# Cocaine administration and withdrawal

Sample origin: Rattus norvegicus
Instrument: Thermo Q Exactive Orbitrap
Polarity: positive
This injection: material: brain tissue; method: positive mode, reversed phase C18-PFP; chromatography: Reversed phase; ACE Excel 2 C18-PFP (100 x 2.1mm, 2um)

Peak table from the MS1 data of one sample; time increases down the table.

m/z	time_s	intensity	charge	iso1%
114.2	70	8.3e5	1	9
166.1	71	6.5e5	1	10
139.0	71	1.9e5	1	14
658.1	74	3.0e5	-	-
739.0	75	4.2e5	1	21
316.2	75	3.1e5	1	23
747.4	75	2.4e5	-	-
739.3	75	6.4e5	1	14
828.5	75	3.0e5	1	70
748.2	75	1.9e5	1	15
819.9	76	5.4e5	1	60
901.3	76	4.8e5	1	33
982.1	76	2.9e5	1	86
202.2	76	2.7e5	1	12
909.6	76	2.0e5	1	73
153.1	77	1.2e6	1	6
259.1	77	3.7e5	1	13
312.1	77	4.5e5	1	16
124.2	77	3.8e5	-	-
139.0	77	2.4e5	-	-
221.1	77	2.0e5	-	-
107.1	77	1.9e5	-	-
391.1	77	1.9e5	1	19
332.1	78	1.7e5	1	18
225.1	78	5.0e6	1	11
348.1	78	3.6e5	1	13
241.2	78	3.0e5	1	15
353.7	78	2.9e5	1	15
162.0	78	2.4e5	-	-
223.1	78	1.9e5	-	-
130.1	78	6.8e5	-	-
288.8	78	1.7e5	-	-
147.1	78	1.5e5	-	-
233.1	80	3.6e5	1	15
429.8	80	9.1e5	1	21
488.7	80	6.4e5	-	-
673.5	80	5.7e5	-	-
186.1	81	6.5e6	1	9
429.0	81	3.1e5	-	-
374.9	81	2.7e5	1	27
